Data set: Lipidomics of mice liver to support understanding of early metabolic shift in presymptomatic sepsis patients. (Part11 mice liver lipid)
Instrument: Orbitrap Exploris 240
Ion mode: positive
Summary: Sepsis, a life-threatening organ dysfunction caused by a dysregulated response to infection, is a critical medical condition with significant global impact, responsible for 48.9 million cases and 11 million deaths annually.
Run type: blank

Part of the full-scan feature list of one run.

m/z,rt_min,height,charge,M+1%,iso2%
380.337,20.65,5.8e4,-,-,-
497.424,20.65,5.6e4,-,-,-
628.500,20.66,1.1e5,-,-,-
768.564,20.66,8.1e4,-,-,-
788.578,20.66,7.4e4,-,-,-
329.005,20.66,6.0e4,-,-,-
717.522,20.66,5.6e4,-,-,-
505.863,20.67,9.3e4,-,-,-
760.548,20.67,8.7e4,-,-,-
641.837,20.67,7.8e4,-,-,-
491.309,20.67,7.7e4,-,-,-
734.529,20.67,7.5e4,-,-,-
855.971,20.67,7.4e4,-,-,-
498.452,20.67,5.5e4,-,-,-
722.583,20.69,2.1e5,-,-,-
751.556,20.69,9.2e4,-,-,-
983.714,20.69,8.9e4,-,-,-
761.466,20.69,8.8e4,-,-,-
743.547,20.69,8.6e4,-,-,-
427.267,20.69,7.6e4,-,-,-
848.627,20.69,7.5e4,-,-,-
1071.792,20.69,6.9e4,-,-,-
759.672,20.69,6.7e4,-,-,-
672.526,20.69,5.8e4,-,-,-
981.596,20.69,5.8e4,-,-,-
603.453,20.69,5.7e4,-,-,-
529.414,20.69,5.3e4,-,-,-
702.536,20.70,8.5e4,-,-,-
779.577,20.70,7.5e4,-,-,-
251.047,20.70,5.4e4,-,-,-
840.624,20.71,8.8e4,-,-,-
719.855,20.71,7.0e4,-,-,-
585.109,20.71,6.3e4,-,-,-
756.555,20.71,5.9e4,-,-,-
342.191,20.71,5.5e4,-,-,-
298.347,20.71,5.4e4,-,-,-
604.456,20.72,9.5e4,-,-,-
661.495,20.72,6.8e4,-,-,-
521.830,20.72,6.0e4,-,-,-
794.081,20.72,5.8e4,-,-,-
741.545,20.72,5.8e4,-,-,-
837.621,20.72,5.7e4,-,-,-
832.607,20.73,9.4e4,-,-,-
875.317,20.73,8.7e4,-,-,-
656.494,20.73,8.0e4,-,-,-
612.374,20.73,7.0e4,-,-,-
559.425,20.73,6.5e4,-,-,-
245.100,20.74,2.4e5,-,-,-
1035.681,20.74,1.0e5,-,-,-
719.535,20.74,7.3e4,-,-,-
875.986,20.74,7.2e4,-,-,-
301.141,20.74,6.9e4,-,-,-
425.364,20.74,6.8e4,-,-,-
476.906,20.74,5.6e4,-,-,-
818.593,20.75,1.1e5,-,-,-
817.276,20.75,7.6e4,-,-,-
738.043,20.75,7.1e4,-,-,-
220.003,20.75,6.8e4,-,-,-
685.205,20.75,6.4e4,-,-,-
466.374,20.75,5.6e4,-,-,-
1158.854,20.75,5.4e4,2,85,-
760.226,20.76,1.3e5,-,-,-
710.521,20.76,8.0e4,-,-,-
821.604,20.76,6.3e4,-,-,-
492.405,20.76,6.1e4,-,-,-
339.345,20.76,5.7e4,-,-,-
485.388,20.76,5.5e4,-,-,-
742.674,20.77,7.0e4,-,-,-
494.442,20.77,6.2e4,-,-,-
549.918,20.77,6.0e4,-,-,-
691.506,20.78,8.6e4,-,-,-
772.568,20.78,8.3e4,-,-,-
658.478,20.78,8.3e4,-,-,-
695.523,20.78,7.4e4,-,-,-
1040.632,20.78,7.3e4,-,-,-
628.195,20.78,6.2e4,-,-,-
353.266,20.78,5.3e4,-,-,-
836.622,20.80,1.1e5,-,-,-
760.057,20.80,7.4e4,-,-,-
688.520,20.80,7.1e4,-,-,-
673.493,20.80,6.9e4,-,-,-
746.559,20.80,6.4e4,-,-,-
847.619,20.81,9.8e4,-,-,-
914.679,20.81,8.8e4,-,-,-
714.529,20.81,7.9e4,-,-,-
765.226,20.81,6.0e4,-,-,-
699.798,20.81,5.9e4,-,-,-
892.542,20.82,1.6e5,-,-,-
806.592,20.82,1.1e5,-,-,-
798.925,20.82,9.1e4,-,-,-
788.578,20.82,8.6e4,-,-,-
875.987,20.82,7.9e4,-,-,-
1014.752,20.82,7.6e4,-,-,-
557.445,20.82,6.3e4,-,-,-
898.667,20.83,8.5e4,-,-,-
753.563,20.83,8.3e4,-,-,-
709.022,20.83,6.0e4,-,-,-
956.708,20.83,5.8e4,-,-,-
614.409,20.83,5.7e4,-,-,-
1130.336,20.83,5.5e4,-,-,-
865.528,20.83,5.5e4,-,-,-
1100.813,20.83,5.4e4,-,-,-
762.560,20.84,8.6e4,-,-,-
934.028,20.84,8.4e4,-,-,-
786.577,20.84,8.0e4,-,-,-
830.610,20.84,7.9e4,-,-,-
728.534,20.84,7.9e4,-,-,-
387.214,20.85,9.5e4,-,-,-
759.672,20.85,7.4e4,-,-,-
914.347,20.85,6.9e4,-,-,-
754.888,20.85,6.5e4,3,137,-
320.960,20.85,6.4e4,-,-,-
571.430,20.85,5.4e4,-,-,-
327.008,20.85,5.4e4,-,-,-
791.589,20.86,8.9e4,-,-,-
833.606,20.86,6.3e4,-,-,-
607.960,20.86,6.1e4,-,-,-
818.277,20.86,6.1e4,-,-,-
835.616,20.86,5.8e4,-,-,-
624.472,20.86,5.4e4,-,-,-
745.878,20.87,7.6e4,-,-,-
436.400,20.87,6.8e4,-,-,-
1091.745,20.87,6.3e4,-,-,-
782.585,20.88,9.7e4,-,-,-
663.167,20.88,7.5e4,-,-,-
776.473,20.88,7.2e4,-,-,-
604.456,20.88,6.7e4,-,-,-
894.665,20.88,6.5e4,-,-,-
487.393,20.88,6.4e4,-,-,-
206.894,20.88,6.3e4,-,-,-
659.480,20.88,6.0e4,-,-,-
285.154,20.88,5.4e4,-,-,-
799.588,20.89,8.5e4,-,-,-
743.546,20.89,7.6e4,-,-,-
565.855,20.89,7.1e4,-,-,-
573.359,20.89,6.9e4,-,-,-
237.083,20.89,6.2e4,-,-,-
1042.770,20.89,5.6e4,1,101,-
656.495,20.89,5.5e4,-,-,-
556.442,20.90,1.7e5,-,-,-
607.458,20.90,1.1e5,-,-,-
284.910,20.90,7.5e4,-,-,-
895.333,20.90,7.0e4,-,-,-
760.553,20.90,6.6e4,-,-,-
1101.315,20.92,7.4e4,-,-,-
587.868,20.92,5.5e4,-,-,-
631.393,20.92,5.4e4,-,-,-
832.505,20.93,8.3e4,-,-,-
792.567,20.93,6.7e4,-,-,-
251.047,20.93,5.5e4,-,-,-
322.210,20.93,5.4e4,-,-,-
450.415,20.94,8.2e4,-,-,-
557.348,20.94,7.2e4,-,-,-
585.444,20.94,7.0e4,-,-,-
579.362,20.94,6.6e4,2,71,-
413.266,20.94,6.0e4,-,-,-
277.910,20.95,1.7e5,-,-,-
609.381,20.95,7.2e4,-,-,-
820.602,20.95,7.2e4,-,-,-
768.562,20.95,6.4e4,-,-,-
541.450,20.95,6.3e4,-,-,-
309.227,20.95,5.7e4,-,-,-
905.658,20.96,6.4e4,-,-,-
653.908,20.96,5.8e4,-,-,-
218.920,20.97,1.8e5,-,-,-
345.898,20.97,1.7e5,-,-,-
447.904,20.97,1.4e5,-,-,-
379.917,20.97,9.7e4,-,-,-
546.831,20.97,7.7e4,-,-,-
469.296,20.97,6.8e4,-,-,-
614.819,20.97,6.6e4,-,-,-
521.830,20.97,5.3e4,-,-,-
556.860,20.98,2.5e5,-,-,-
488.873,20.98,2.3e5,-,-,-
352.898,20.98,2.1e5,-,-,-
332.331,20.98,1.9e5,-,-,-
569.434,20.98,1.7e5,-,-,-
422.882,20.98,1.1e5,-,-,-
410.856,20.98,1.0e5,-,-,-
413.885,20.98,1.0e5,-,-,-
558.857,20.98,8.9e4,-,-,-
651.866,20.98,8.4e4,-,-,-
354.895,20.98,7.2e4,-,-,-
481.873,20.98,6.8e4,2,55,-
535.335,20.98,6.7e4,-,-,-
750.793,20.98,6.3e4,-,-,-
682.805,20.98,5.8e4,-,-,-
548.829,20.98,5.4e4,-,-,-
217.105,20.99,2.7e5,-,-,-
624.847,20.99,2.0e5,-,-,-
760.821,20.99,1.7e5,-,-,-
828.809,20.99,1.2e5,-,-,-
583.879,20.99,1.1e5,-,-,-
261.131,20.99,1.0e5,-,-,-
284.331,20.99,9.6e4,-,-,-
312.362,20.99,9.4e4,-,-,-
626.845,20.99,8.0e4,-,-,-
719.853,20.99,8.0e4,-,-,-
398.890,20.99,7.4e4,-,-,-
549.860,20.99,7.4e4,-,-,-
787.840,20.99,6.3e4,-,-,-
640.822,20.99,5.9e4,-,-,-
466.878,20.99,5.7e4,-,-,-
692.835,21.00,1.8e5,-,-,-
490.870,21.00,9.9e4,-,-,-
964.782,21.00,8.1e4,-,-,-
273.167,21.00,7.9e4,-,-,-
670.841,21.00,7.1e4,-,-,-
602.853,21.00,6.9e4,-,-,-
534.865,21.00,6.7e4,-,-,-
617.847,21.00,6.3e4,-,-,-
431.932,21.00,6.3e4,-,-,-
389.973,21.00,6.1e4,-,-,-
738.828,21.00,6.1e4,-,-,-
777.811,21.00,5.4e4,-,-,-
346.009,21.01,2.1e5,-,-,-
378.900,21.01,1.4e5,-,-,-
310.009,21.01,1.1e5,-,-,-
896.796,21.01,8.4e4,-,-,-
553.854,21.01,7.8e4,-,-,-
215.125,21.01,7.3e4,-,-,-
621.841,21.01,7.2e4,-,-,-
281.904,21.01,7.0e4,-,-,-
694.834,21.01,6.6e4,-,-,-
874.801,21.01,6.2e4,-,-,-
252.951,21.01,5.5e4,-,-,-
395.411,21.02,3.1e5,-,-,-
242.925,21.02,2.8e5,-,-,-
476.907,21.02,2.1e5,1,24,-
446.888,21.02,2.1e5,-,-,-
612.881,21.02,2.0e5,1,30,22
680.869,21.02,1.9e5,1,26,-
304.895,21.02,1.8e5,-,-,-
440.870,21.02,1.7e5,-,-,-
718.837,21.02,1.7e5,-,-,-
582.862,21.02,1.7e5,-,-,-
279.179,21.02,1.7e5,-,-,-
340.932,21.02,1.6e5,-,-,-
748.856,21.02,1.5e5,-,-,-
816.844,21.02,1.3e5,-,-,-
508.857,21.02,1.3e5,-,-,-
974.815,21.02,1.2e5,-,-,-
884.833,21.02,1.2e5,-,-,-
257.197,21.02,1.1e5,-,-,-
952.818,21.02,1.1e5,-,-,-
1042.802,21.02,9.8e4,-,-,-
644.832,21.02,9.6e4,-,-,-
854.813,21.02,9.1e4,-,-,-
204.957,21.02,9.1e4,-,-,-
780.808,21.02,8.0e4,1,52,-
898.797,21.02,7.9e4,-,-,-
848.794,21.02,7.6e4,-,-,-
351.013,21.02,6.0e4,-,-,-
838.839,21.04,2.8e5,-,-,-
560.871,21.04,2.6e5,-,-,-
544.894,21.04,2.3e5,1,22,16
764.833,21.04,1.9e5,1,34,-
906.827,21.04,1.8e5,-,-,-
514.875,21.04,1.7e5,-,-,-
832.820,21.04,1.5e5,1,27,-
900.808,21.04,1.5e5,-,-,-
650.850,21.04,1.4e5,-,-,-
786.825,21.04,1.2e5,-,-,-
968.796,21.04,1.1e5,-,-,-
1036.783,21.04,9.8e4,-,-,-
576.845,21.04,9.7e4,-,-,-
712.819,21.04,9.4e4,-,-,-
349.018,21.04,9.1e4,-,-,-
916.783,21.04,8.7e4,-,-,-
1110.790,21.04,8.3e4,-,-,-
922.802,21.04,8.2e4,-,-,-
686.821,21.04,7.9e4,-,-,-
894.788,21.04,7.4e4,-,-,-
844.791,21.04,7.1e4,-,-,-
912.775,21.04,6.5e4,-,-,-
822.795,21.04,6.5e4,-,-,-
1020.806,21.04,6.1e4,-,-,-
1100.759,21.04,6.0e4,-,-,-
1052.757,21.04,6.0e4,-,-,-
980.766,21.04,5.9e4,-,-,-
946.803,21.04,5.9e4,-,-,-
1058.774,21.04,5.7e4,-,-,-
990.787,21.04,5.6e4,-,-,-
367.991,21.04,5.6e4,-,-,-
696.846,21.05,2.7e5,-,-,-
492.884,21.05,2.7e5,-,-,-
628.859,21.05,2.4e5,1,18,-
708.820,21.05,1.2e5,-,-,-
618.834,21.05,9.1e4,-,-,-
776.804,21.05,8.5e4,-,-,-
958.771,21.05,8.3e4,-,-,-
754.807,21.05,8.0e4,-,-,-
674.852,21.05,7.3e4,-,-,-
470.890,21.05,7.2e4,-,-,-
742.840,21.05,7.2e4,-,-,-
826.802,21.05,6.4e4,-,-,-
550.847,21.05,6.3e4,-,-,-
806.814,21.05,6.0e4,-,-,-
758.816,21.05,5.7e4,-,-,-
890.781,21.05,5.6e4,-,-,-
300.895,21.06,2.1e5,-,-,-
356.909,21.06,1.7e5,-,-,-
220.935,21.06,1.6e5,-,-,-
572.846,21.06,1.6e5,-,-,-
504.859,21.06,1.5e5,-,-,-
232.908,21.06,1.5e5,-,-,-
368.883,21.06,1.4e5,-,-,-
436.871,21.06,1.4e5,-,-,-
640.833,21.06,1.2e5,-,-,-
538.877,21.06,7.6e4,-,-,-
606.865,21.06,7.5e4,-,-,-
554.854,21.06,6.9e4,-,-,-
702.801,21.06,6.7e4,-,-,-
810.827,21.06,6.0e4,-,-,-
906.762,21.06,5.4e4,-,-,-
498.841,21.07,7.3e4,-,-,-
622.841,21.07,6.2e4,-,-,-
482.860,21.07,5.7e4,-,-,-
224.956,21.07,5.6e4,-,-,-
414.876,21.09,6.4e4,-,-,-
566.829,21.09,6.4e4,-,-,-
362.866,21.10,1.4e5,-,-,-
306.852,21.10,9.2e4,-,-,-
430.854,21.10,8.6e4,-,-,-
346.889,21.10,7.1e4,-,-,-
278.901,21.10,6.9e4,-,-,-
294.878,21.11,1.3e5,-,-,-
284.870,21.15,5.4e4,-,-,-
402.902,21.20,7.8e4,-,-,-
334.915,21.25,1.1e5,1,19,-
486.867,21.26,7.4e4,-,-,-
424.837,21.27,6.6e4,-,-,-
